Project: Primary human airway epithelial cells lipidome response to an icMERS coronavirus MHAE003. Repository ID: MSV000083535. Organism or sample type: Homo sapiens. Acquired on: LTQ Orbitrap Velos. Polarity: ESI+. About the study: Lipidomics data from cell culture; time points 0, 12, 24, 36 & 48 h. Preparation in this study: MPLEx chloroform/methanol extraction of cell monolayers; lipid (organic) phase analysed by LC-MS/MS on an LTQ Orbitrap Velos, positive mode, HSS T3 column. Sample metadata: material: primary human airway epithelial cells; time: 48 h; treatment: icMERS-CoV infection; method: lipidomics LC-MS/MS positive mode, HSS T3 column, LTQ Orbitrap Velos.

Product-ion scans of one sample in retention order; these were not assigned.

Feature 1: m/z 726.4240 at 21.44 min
productMz: [122.0261,143.1242,235.1159,240.0095,283.1079,317.3438,326.4007,342.2913,369.1824,373.8373,424.7271,433.1511,541.1429,544.7045,562.7518,583.2607,598.5442,605.5502,611.3241,628.5606,639.3200,726.4339]
i: [6.0,6.2,5.0,5.8,7.5,5.3,5.5,6.5,54.9,6.1,5.4,13.4,5.3,6.1,8.0,23.6,6.3,9.6,75.3,6.7,100.0,19.6]

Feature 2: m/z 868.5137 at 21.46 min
productMz: [202.1466,216.1645,298.2850,324.3114,371.3192,372.1645,397.3245,416.4097,453.4180,499.4356,571.4433,581.5497,654.5686,683.8394,693.6069,699.6332,736.7291,756.9023,781.8149,821.7395,850.8882,851.8751]
i: [6.7,37.1,20.4,10.0,100.0,3.9,4.4,3.7,55.7,47.6,18.6,37.0,75.8,3.5,4.6,11.0,18.8,3.6,3.7,33.2,5.0,3.4]

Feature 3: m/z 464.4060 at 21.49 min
productMz: [156.1672,223.2503,310.3659,351.3427,352.4330,353.0698,401.4778,404.4902,405.4710,421.4710,429.4881,432.4507,445.5268,447.4245]
i: [1.0,1.6,1.2,2.5,100.0,8.1,1.2,1.3,1.2,1.2,5.1,1.0,6.9,8.7]

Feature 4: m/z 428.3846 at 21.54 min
productMz: [129.1389,214.2517,231.9007,269.0576,270.2073,319.2198,341.2213,350.3722,365.3808,368.4262,369.4155,370.1583,372.4085,383.4615,384.3742,386.3686,392.7014,394.3614,396.4051,409.7122,410.4468,411.4039]
i: [4.0,6.5,3.6,3.3,8.4,4.3,11.5,4.9,42.8,5.0,7.5,4.5,14.7,100.0,7.9,3.6,7.1,3.8,4.6,4.8,65.5,21.9]

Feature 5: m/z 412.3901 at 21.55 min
productMz: [163.1705,182.2166,205.2381,226.1110,269.2784,285.2929,290.3371,307.3522,327.3568,334.1247,335.3217,338.3032,339.4086,365.6507,369.3202,370.4019,377.6789,380.4563,381.4614,383.4667,384.4677,395.4593]
i: [3.7,2.8,8.2,3.0,7.5,3.7,7.0,6.6,3.5,4.7,7.9,3.2,3.3,3.4,3.1,5.4,10.3,7.2,5.0,3.1,3.4,100.0]

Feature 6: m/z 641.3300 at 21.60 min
productMz: [181.0256,182.0291,197.0725,313.1201,314.1232,369.1820,370.1851,371.1876,378.0943,379.0967,434.1576,435.1600,528.2000,529.1990,556.2648,557.2701,584.2598,585.2634,612.3255,613.3316,623.3206,641.3260]
i: [12.2,3.4,4.0,4.0,4.8,24.3,41.2,42.5,5.5,3.9,10.4,8.1,3.4,6.8,3.3,6.9,6.4,30.2,4.3,100.0,3.3,64.2]

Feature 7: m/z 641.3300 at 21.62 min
productMz: [369.3641,370.4025,371.3794,434.4272,435.3816,528.4575,529.4890,583.5886,584.5317,585.4958,611.6593,612.6250,613.5667,614.1914,615.0273,622.6194,623.6557]
i: [3.8,5.9,4.1,2.1,2.0,1.4,1.3,1.9,12.5,14.2,5.0,38.7,100.0,5.3,1.2,2.0,6.1]

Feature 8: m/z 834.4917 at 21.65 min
productMz: [195.0601,196.2243,196.8273,355.2648,356.2504,357.3262,611.6993,612.6891,635.7041,639.5536,640.5806,649.8280,720.8248,721.8214,722.8588,747.7673,773.3719,775.8445,804.9303,816.9633,817.7278,825.7639]
i: [3.0,58.9,7.1,1.6,1.7,2.9,2.0,1.4,1.7,100.0,67.6,1.7,1.7,5.6,2.1,23.5,3.4,2.0,1.4,6.4,12.4,3.4]

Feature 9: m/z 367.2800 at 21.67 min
productMz: [121.0886,123.1431,135.1782,137.0716,138.1846,149.1455,153.1748,163.1863,169.1844,177.1857,179.2024,189.2086,205.1813,209.2569,217.2119,219.2734,245.2507,265.3331,275.3444,297.3408,307.3609,311.3130]
i: [13.3,13.7,16.1,10.2,7.3,99.2,8.1,16.5,43.5,20.8,8.8,52.4,16.9,10.5,12.0,8.9,100.0,69.9,13.5,32.7,35.9,91.5]

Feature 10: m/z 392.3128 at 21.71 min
productMz: [136.1498,149.0848,150.1208,178.1701,179.1116,192.1078,207.2173,220.2804,222.2664,233.2574,236.2935,250.2853,250.9681,262.3308,263.2438,280.3246,308.3455,337.1498,362.6595]
i: [2.1,3.1,2.6,1.9,1.6,7.7,2.9,11.5,10.6,7.0,4.6,46.7,7.0,100.0,7.4,2.1,5.4,19.8,1.2]

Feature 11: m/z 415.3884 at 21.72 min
productMz: [91.0540,95.0858,105.0333,105.0696,109.1011,119.0850,121.1000,123.1162,133.1067,135.0803,135.1159,149.0594,163.1477,167.1040,271.1320,283.2628,303.1135,319.3008,336.3259,344.9761,359.1761,397.3040]
i: [3.1,4.0,3.0,3.1,5.7,4.4,2.4,4.9,2.2,4.7,2.2,10.7,4.5,44.6,8.3,5.3,4.0,3.8,3.1,7.6,100.0,5.0]

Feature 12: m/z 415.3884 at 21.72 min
productMz: [142.1321,142.8234,191.1265,210.9629,226.2846,271.3021,311.2740,327.1968,329.3882,357.4201,359.3579,360.2217,383.4206,397.4764,398.4718]
i: [35.7,6.7,3.4,5.3,22.1,3.8,5.3,4.1,3.2,7.7,95.8,9.3,6.0,100.0,17.0]

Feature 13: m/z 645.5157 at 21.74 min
productMz: [376.2566,396.4892,407.4788,433.4682,476.4666,489.5877,490.5750,495.6550,508.5896,532.6151,533.5946,534.4289,545.7286,571.7100,572.7275,574.7387,589.6506,600.7160,601.7371,615.6908,627.6500,628.6530]
i: [5.5,6.3,3.9,11.0,7.2,15.8,10.0,3.7,10.9,9.4,80.7,3.2,5.5,3.4,3.7,4.0,8.1,6.1,100.0,4.5,9.8,4.0]

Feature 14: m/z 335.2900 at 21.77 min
productMz: [95.0994,109.1266,111.1208,123.1476,137.1416,149.0875,151.1582,165.1866,191.2124,193.2433,195.1796,209.2086,221.2303,223.1861,237.2111,251.2739,265.2877,277.3011,279.3018,299.3615,317.3499,318.3154]
i: [5.6,7.8,3.2,10.9,5.7,6.1,5.1,7.0,3.9,5.3,3.8,6.5,5.5,6.0,4.7,8.8,7.5,5.1,8.1,11.5,100.0,10.1]

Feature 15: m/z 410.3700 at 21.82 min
productMz: [167.1909,195.2376,235.2065,237.2890,241.2684,325.3483,348.3960,363.6745,365.4477,366.3859,368.4317,382.4330,391.4811,393.4479]
i: [8.2,13.3,13.4,9.2,7.0,8.4,7.1,12.6,100.0,8.9,13.0,10.3,99.8,80.9]

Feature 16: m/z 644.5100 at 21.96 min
productMz: [334.4073,395.4084,432.4641,488.6615,490.5727,491.5668,507.5663,514.7522,531.5842,532.5610,544.6818,558.6755,570.6927,571.6575,572.6700,585.6602,588.6660,600.7408,614.6951,626.7050,627.6669,629.6902]
i: [7.1,5.8,7.8,16.5,32.9,7.0,8.6,5.9,26.6,100.0,6.6,9.1,6.8,19.2,8.2,10.4,5.6,75.9,7.4,13.1,6.6,12.1]

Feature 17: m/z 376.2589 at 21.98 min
productMz: [151.1734,165.1716,208.2557,221.2231,245.2778,247.1689,248.1534,290.3318,292.3128,293.2781,303.2276,313.2580,316.3248,319.2888,320.2574,330.3673,334.7130,348.4093,357.4152,358.4082,359.3990,360.3888]
i: [2.3,3.3,2.3,2.2,2.7,100.0,5.6,2.4,5.2,19.2,2.1,2.1,2.7,11.9,16.2,7.1,6.0,4.4,17.3,60.1,16.3,2.5]

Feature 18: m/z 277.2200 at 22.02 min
productMz: [95.0860,135.1412,135.9146,137.1262,150.1489,151.1603,155.1378,163.1519,165.2073,175.1802,176.1315,179.2159,189.2421,203.2373,205.2103,207.2172,220.2513,221.2292,221.9076,235.2708,249.2712,260.1603]
i: [11.6,41.6,4.9,20.5,3.8,90.5,9.5,24.1,38.2,96.4,2.4,30.1,20.2,100.0,49.4,25.1,13.3,44.6,8.3,23.1,10.4,9.7]

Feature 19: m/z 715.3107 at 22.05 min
productMz: [602.7405,603.6534,621.4037,622.5068,635.5134,641.8412,642.4578,655.6163,697.0229,698.4523,699.4709,700.6217]
i: [2.9,3.0,1.2,31.2,11.7,1.2,8.3,1.0,4.1,100.0,3.9,1.1]

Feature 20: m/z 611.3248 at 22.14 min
productMz: [121.1012,123.1167,149.0448,177.1637,181.0258,221.0844,243.1506,283.1089,285.0096,286.0097,313.1198,325.1930,331.1301,355.0697,356.0698,369.1823,377.0909,387.1929,433.1533,499.2014,555.2641,611.3260]
i: [2.3,1.6,1.8,13.6,12.3,2.1,13.8,1.9,2.4,2.1,4.1,1.8,7.3,5.0,7.7,65.5,4.4,4.6,12.8,2.5,17.6,100.0]

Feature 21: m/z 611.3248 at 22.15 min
productMz: [221.2448,243.2033,313.3311,331.2278,355.1902,356.1689,356.8202,369.3105,377.2440,387.3316,433.2742,499.3275,526.5559,551.5447,555.4225,556.1047,565.6605,566.6852,578.3361,592.6036,593.5604,594.4302]
i: [2.1,2.7,2.4,8.0,19.8,25.8,2.1,100.0,3.1,10.6,44.5,4.0,5.2,3.0,77.8,3.9,3.9,2.4,4.3,3.1,9.6,3.4]

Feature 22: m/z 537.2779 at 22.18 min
productMz: [167.1622,193.2166,207.2039,217.1960,219.1973,223.1177,281.2296,295.2399,295.9693,297.2852,309.2812,311.3565,313.2425,321.2917,399.3336,399.9864,415.2857,417.3627,504.2915,518.7178,519.5165,520.3359]
i: [6.3,22.6,2.4,3.7,2.7,4.3,3.5,42.2,4.3,14.5,5.6,4.0,14.1,14.1,100.0,6.8,2.9,15.6,5.8,3.8,17.7,17.7]

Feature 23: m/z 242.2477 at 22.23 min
productMz: [99.0984,101.8975,114.0897,153.1493,158.0336,164.2151,167.1891,168.0591,170.1711,182.0741,183.2128,186.1576,196.0240,200.9419,209.2310,212.2219]
i: [5.9,10.6,12.7,8.8,8.6,11.9,27.7,25.8,12.6,100.0,42.6,8.5,35.2,5.8,5.5,6.0]

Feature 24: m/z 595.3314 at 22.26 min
productMz: [423.4268,475.4942,479.6750,481.4919,493.5883,510.5176,511.6138,521.5232,532.4922,534.9397,535.7385,537.5450,538.7254,539.4619,549.5800,550.6703,559.5977,563.7195,576.6462,577.6853,578.5480,587.1643]
i: [10.2,6.7,9.2,14.7,8.8,37.2,16.1,10.4,9.4,9.0,35.5,30.1,7.3,31.0,8.4,12.7,6.9,11.2,24.7,100.0,12.5,7.1]

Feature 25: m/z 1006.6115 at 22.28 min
productMz: [229.2720,271.1149,343.3378,385.1423,457.3986,499.3331,571.5842,573.5265,613.5616,685.6819,687.6944,727.7075,801.5844,841.6931,894.9626,915.7549,957.1074,957.7649,968.8604,970.7188,971.8629,988.8727]
i: [21.2,100.0,5.9,24.7,21.9,6.3,19.8,8.2,6.1,11.4,5.9,7.8,5.3,5.8,6.7,7.7,5.9,24.9,9.5,8.1,10.5,11.1]

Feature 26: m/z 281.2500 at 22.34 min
productMz: [111.1458,138.9926,161.2096,166.2108,167.1808,169.0688,184.0247,185.1323,197.2081,246.3097,265.0488]
i: [39.7,23.8,11.0,14.6,9.6,50.0,10.8,10.4,84.1,100.0,31.0]

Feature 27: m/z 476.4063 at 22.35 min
productMz: [209.1508,321.2760,364.2817,365.2849,476.4072]
i: [0.6,0.8,10.6,2.1,100.0]

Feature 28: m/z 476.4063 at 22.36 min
productMz: [211.1224,236.2320,237.2715,319.8080,337.6917,342.6879,354.3969,375.7091,376.4652,416.4984,418.8052,419.5158,421.4553,433.5030,441.1001,448.6850,461.7365]
i: [9.8,100.0,12.5,9.3,10.1,10.4,8.1,9.3,9.4,8.3,9.3,16.7,68.3,20.4,10.5,8.0,12.8]

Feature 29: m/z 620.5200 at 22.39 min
productMz: [241.2833,396.4367,508.5776,509.2319,565.3974,566.2626,582.6167,602.6291,611.7113]
i: [2.3,30.0,100.0,7.3,46.5,1.9,6.2,2.3,25.6]

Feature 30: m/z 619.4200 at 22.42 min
productMz: [99.0438,111.0438,122.0543,123.1164,131.0701,133.0856,155.0699,166.1589,171.1376,173.0800,175.0963,177.1116,216.1225,227.2001,265.2519,298.2021,309.2782,353.3036,367.2597,507.3891,581.3788,583.3835]
i: [5.5,3.1,4.0,1.9,2.7,24.4,5.6,2.9,11.9,1.8,2.1,7.1,4.8,11.8,2.1,1.6,100.0,1.6,2.7,3.5,15.8,3.1]

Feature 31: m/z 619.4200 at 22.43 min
productMz: [353.4372,381.8835,395.4353,403.9343,425.9080,447.8676,465.7164,469.7983,478.8236,491.8819,507.5724,558.1944,559.6138,561.6429,563.3391,574.7790,581.5735,583.5871,601.6880,602.6930,611.1116,612.1586]
i: [1.5,1.4,2.6,1.6,2.2,1.5,1.5,2.2,2.0,1.4,15.1,1.4,2.0,2.6,1.3,1.3,51.4,11.7,8.4,2.5,100.0,3.0]

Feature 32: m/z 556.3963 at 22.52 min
productMz: [104.1069,124.9996,184.0730,556.3981]
i: [100.0,1.1,20.4,54.5]

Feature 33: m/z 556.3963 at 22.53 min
productMz: [415.6599,453.5345,472.6872,475.5719,481.6857,492.8790,495.6020,496.6598,497.6627,500.5907,510.7646,511.6690,512.6161,513.5312,520.7279,521.7338,523.6660,524.7604,537.7161,538.6163,539.5952,540.5190]
i: [11.0,9.0,11.0,19.9,11.0,9.6,12.6,20.6,40.4,13.2,16.6,30.9,9.9,54.4,12.5,16.8,10.5,11.2,26.9,100.0,96.4,9.1]

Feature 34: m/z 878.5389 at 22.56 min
productMz: [440.4922,594.5906,611.6453,725.6361,742.8175,749.9277,765.8621,766.8109,789.8853,791.5767,793.6388,816.7648,817.7916,818.5876,820.6349,824.2386,825.8438,841.2069,846.5073,860.8561,861.7430,862.7683]
i: [7.2,7.5,16.3,7.4,8.7,6.2,7.3,9.8,8.6,11.2,5.5,5.3,19.5,6.8,7.5,6.1,14.5,5.6,11.9,51.0,100.0,7.9]

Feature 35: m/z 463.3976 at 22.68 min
productMz: [98.0964,123.1165,140.1068,197.1507,223.1665,237.1818,279.2291,309.2756,335.2917,349.3073,351.2737,389.3405,391.3542,392.3140,405.3333,419.2448,420.2522,448.3755,463.4000]
i: [0.9,0.7,4.2,12.3,0.6,0.8,1.9,22.7,0.8,0.8,53.0,0.6,2.6,0.6,1.5,0.8,0.6,0.6,100.0]

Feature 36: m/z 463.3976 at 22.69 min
productMz: [197.2392,349.4273,351.4067,352.0219,401.4359,403.4878,407.4425,418.4835,419.4742,420.4332,444.5253,445.5375,446.3902,448.5335]
i: [3.3,1.5,100.0,7.3,1.3,1.3,1.7,1.5,3.2,1.2,2.2,11.4,2.4,2.2]

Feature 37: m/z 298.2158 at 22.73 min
productMz: [97.0934,108.8475,150.1065,180.2317,234.8081]
i: [41.0,100.0,26.8,42.6,35.7]

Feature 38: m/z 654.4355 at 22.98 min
productMz: [285.2314,309.3848,341.3005,342.1139,377.3086,433.2278,434.3440,541.6731,542.5391,552.2565,553.4893,579.6188,591.6539,594.6743,596.7612,597.5118,598.4731,609.4755,622.8846,635.7806,636.5976,637.5775]
i: [22.1,5.6,100.0,5.4,3.3,7.9,9.2,8.1,6.5,3.8,53.4,3.6,4.5,5.5,8.5,5.9,17.2,60.5,4.2,6.8,19.0,6.5]

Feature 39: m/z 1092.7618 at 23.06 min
productMz: [310.0384,311.1957,335.4127,397.4056,441.4654,529.4858,573.6621,617.6635,661.5967,705.7550,749.8074,767.7485,793.8298,811.7527,987.9703,1032.1191,1075.1720,1076.0525,1076.6805]
i: [5.2,1.5,5.1,2.5,8.5,2.2,2.2,2.6,2.2,1.8,1.4,4.1,1.0,1.1,2.9,2.8,11.1,100.0,4.1]

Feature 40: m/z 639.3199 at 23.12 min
productMz: [369.3436,433.3814,527.3640,555.5134,583.4872,611.5623,612.5949,621.5606]
i: [10.5,3.5,1.8,1.0,29.5,100.0,2.2,4.8]

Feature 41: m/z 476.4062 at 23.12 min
productMz: [347.4120,363.4366,364.4447,403.4072,404.4239,418.4637,419.3154,420.3651,440.1289,441.4863,446.8354,459.4862,460.5416,461.5294,468.0332]
i: [3.5,26.5,58.2,39.7,1.9,1.4,5.3,25.1,1.2,4.5,1.2,100.0,8.7,3.3,36.1]

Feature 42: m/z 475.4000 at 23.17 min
productMz: [233.2314,363.4164,401.4341,403.4975,417.4440,419.3476,419.9640,430.5241,439.6526,457.5230,458.4914]
i: [1.1,53.9,3.7,5.2,4.0,100.0,8.4,2.5,1.7,22.3,2.4]

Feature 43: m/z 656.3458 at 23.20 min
productMz: [526.8483,543.6791,544.6907,576.6166,579.7580,580.7567,582.7593,593.6307,594.5928,595.8982,596.6514,597.6799,598.7447,600.3903,610.7455,611.6884,621.7635,623.8687,624.6963,638.5516,639.6384,648.0447]
i: [3.3,3.5,11.3,3.8,27.0,100.0,4.3,5.3,3.5,6.0,7.8,9.1,13.9,12.2,8.9,32.3,5.1,3.6,4.3,31.9,25.4,7.7]

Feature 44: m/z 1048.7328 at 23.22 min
productMz: [265.2297,291.2739,309.3760,310.1909,335.4019,351.3876,353.4207,397.4591,441.4766,485.4053,529.5372,573.5666,617.5730,661.6789,705.6500,723.6399,749.6858,944.0491,987.9902,1030.3971,1031.9414,1032.6160]
i: [1.1,1.1,54.6,1.7,4.3,1.0,9.0,2.2,7.3,3.3,1.9,2.0,1.6,1.2,1.0,4.1,1.1,1.2,3.0,1.6,100.0,4.6]

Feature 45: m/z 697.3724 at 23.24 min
productMz: [577.7753,584.6729,596.6533,598.8157,599.8199,609.7443,610.6866,611.8597,623.7527,636.7100,637.6743,638.7664,639.5607,640.5865,641.4949,652.6155,665.7527,670.5209,678.7072,679.7460,680.7103,688.6423]
i: [4.2,5.7,2.8,3.4,17.1,4.6,4.5,4.4,3.4,3.5,7.9,5.5,100.0,15.3,3.7,3.6,6.3,8.4,7.9,25.1,12.5,2.8]

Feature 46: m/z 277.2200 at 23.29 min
productMz: [111.1403,135.1000,137.0958,149.1377,151.1329,163.1649,165.0712,175.1593,175.8384,179.2227,203.2153,205.2468,207.2518,221.1033,259.2757]
i: [14.1,7.4,4.5,7.3,4.9,17.2,4.3,100.0,7.4,1.7,3.7,1.0,2.2,3.0,28.6]

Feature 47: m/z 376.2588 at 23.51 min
productMz: [109.1468,168.1623,209.2209,250.3035,274.3069,300.2901,302.3599,318.6762,320.3997,323.2236,341.4089]
i: [93.7,24.8,32.8,34.2,26.2,23.3,100.0,29.1,68.9,25.8,54.3]

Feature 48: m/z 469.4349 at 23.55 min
productMz: [213.2156,245.3067,289.1458,291.3318,313.0853,349.2455,371.3860,385.4534,392.0427,397.8636,398.9918,408.9027,410.4780,413.4733,424.6958,425.6638,434.7343,437.5061,451.5116,452.5359,454.5135,461.0826]
i: [5.5,3.4,3.2,3.3,10.7,3.5,3.4,3.6,10.0,28.5,6.6,4.8,4.7,21.7,12.2,3.3,3.5,9.7,100.0,31.3,5.0,3.9]

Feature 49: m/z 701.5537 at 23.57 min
productMz: [371.4046,503.6719,588.7165,589.6731,615.6970,617.6380,625.6197,628.8217,638.5854,641.0157,641.7160,642.7397,643.6688,644.8207,656.5847,665.6507,666.7036,671.7292,674.9411,683.7386,684.7253,692.9733]
i: [11.2,12.9,34.6,47.0,8.9,12.2,12.3,11.4,12.2,15.7,35.4,10.8,100.0,13.3,15.4,42.7,10.6,11.6,10.1,87.3,32.8,13.0]

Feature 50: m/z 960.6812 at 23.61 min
productMz: [265.2218,273.3300,291.2986,309.3702,335.3784,353.3934,397.4295,441.4390,485.4104,529.5070,573.6266,635.5811,855.8848,899.8704,942.3973,943.1282,943.9028,944.8253]
i: [1.0,1.2,1.0,58.1,3.8,6.9,2.4,7.1,3.0,1.7,1.1,3.7,1.8,2.7,2.8,11.3,100.0,1.7]

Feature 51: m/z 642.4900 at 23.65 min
productMz: [377.4292,457.5076,459.5366,487.5445,489.5562,490.5647,515.6102,526.6646,530.5690,555.6375,556.6322,557.6800,569.6366,570.7017,582.6576,586.6658,597.5306,612.6863,613.6384,624.6884,625.6849,627.7377]
i: [3.0,2.4,4.1,6.3,100.0,17.6,3.1,13.9,22.2,7.2,25.4,9.1,14.5,4.1,2.8,14.6,2.3,65.9,2.1,29.8,8.0,7.5]

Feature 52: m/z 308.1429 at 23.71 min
productMz: [124.0818,139.8940,154.0834,165.1772,165.9929,182.1569,206.2310,213.0078,233.2949,243.8580,271.7558,277.7045]
i: [33.3,44.8,31.4,53.8,54.2,50.8,100.0,34.7,42.7,70.4,37.8,30.3]

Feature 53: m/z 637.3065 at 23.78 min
productMz: [147.1167,239.0466,295.1089,337.0233,393.0857,469.1168,525.1798,581.2413,637.3041]
i: [1.5,1.4,1.2,6.7,15.6,4.3,38.7,100.0,13.9]

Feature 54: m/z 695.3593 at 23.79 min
productMz: [184.1679,503.4613,590.3940,594.7047,595.7256,597.8005,611.3072,619.7784,621.5107,631.7511,632.7966,635.8020,637.7927,638.7588,639.7114,657.3271,659.6418,663.9218,676.8452,677.7524,678.7100,687.0961]
i: [74.5,18.3,13.9,13.9,19.4,23.0,16.4,24.1,12.7,20.2,11.3,29.8,31.2,24.7,36.5,13.8,13.5,15.3,39.5,100.0,39.9,65.2]

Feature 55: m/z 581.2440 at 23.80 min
productMz: [133.1014,147.1171,161.1327,189.1641,227.0471,239.0472,240.0505,283.1101,295.1099,337.0243,338.0277,351.1724,393.0866,394.0901,413.0563,469.1181,470.1220,525.1812,526.1846,527.1893,581.2432]
i: [1.1,9.0,1.0,2.7,1.3,9.5,0.9,1.0,3.9,41.2,4.3,1.1,60.5,8.8,1.6,25.0,5.4,92.9,24.0,1.6,100.0]

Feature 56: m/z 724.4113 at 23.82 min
productMz: [583.8341,611.7419,612.7535,625.8508,626.7668,635.6359,637.5691,638.5919,639.5653,661.7576,663.7607,664.7771,666.7550,675.7843,678.9056,689.5974,690.7498,692.7809,705.7533,706.8329,707.6677,716.4390]
i: [12.9,11.6,10.9,51.5,22.6,9.9,66.9,22.1,13.6,15.6,14.0,12.0,14.6,20.5,9.8,23.2,16.7,10.2,19.1,100.0,53.5,12.0]

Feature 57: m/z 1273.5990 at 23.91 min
productMz: [469.3620,525.3676,581.4474,637.5329,638.7874]
i: [1.4,14.3,41.3,100.0,2.7]

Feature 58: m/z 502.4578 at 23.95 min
productMz: [140.1431,251.1975,277.2130,363.3227,389.3382,390.3333,502.4580]
i: [16.5,1.1,0.6,10.2,3.4,10.7,100.0]

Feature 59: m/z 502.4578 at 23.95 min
productMz: [140.1806,251.2689,277.2805,363.4447,364.4231,390.4630,391.2917]
i: [7.3,2.7,1.4,48.4,2.0,100.0,3.7]

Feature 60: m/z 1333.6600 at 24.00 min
productMz: [385.2882,507.0108,533.9838,776.5250,794.7705,849.5177,873.0579,988.7842,1042.1837,1071.8147,1094.3209,1138.9028,1151.0579,1166.4996,1171.8638,1188.0751,1231.1416,1242.6063,1272.0872,1279.6483,1287.2998,1316.1167]
i: [52.1,31.8,34.9,71.1,12.3,16.4,24.8,41.2,17.6,21.5,67.6,17.1,20.4,21.3,15.4,26.9,18.2,12.7,44.7,16.5,31.6,100.0]

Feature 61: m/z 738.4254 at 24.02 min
productMz: [259.2801,283.3336,403.4599,455.5120,476.4725,490.4222,520.4406,553.4889,578.0577,621.5551,626.5317,637.5155,638.6264,639.5518,640.3505,664.4615,677.4387,678.7296,704.9901,719.9829,720.7247,721.8398]
i: [5.7,17.5,8.2,4.4,8.2,5.6,5.1,5.4,4.5,7.5,7.1,88.0,31.0,100.0,4.8,8.9,8.8,22.7,8.4,4.7,18.5,10.5]

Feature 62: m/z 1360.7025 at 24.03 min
productMz: [325.1188,402.1672,612.6118,666.6842,705.4144,813.3446,856.5833,883.6987,950.8302,1098.5248,1121.3827,1137.0583,1187.3907,1190.8357,1194.1377,1215.8578,1218.1530,1281.5648,1287.3951,1297.0400,1321.9863,1344.2389]
i: [20.0,22.5,37.7,25.5,25.5,21.6,16.9,45.3,42.7,33.9,48.9,22.5,16.2,17.2,100.0,16.9,21.1,24.0,44.7,55.3,35.2,28.2]

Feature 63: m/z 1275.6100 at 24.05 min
productMz: [413.1834,419.7944,469.2706,525.4223,526.4529,527.3911,581.4410,582.4351,583.3741,637.4623,638.5127,639.4639,640.4929]
i: [1.7,1.1,2.1,8.7,16.8,2.8,37.3,36.3,15.8,65.1,100.0,57.2,1.7]
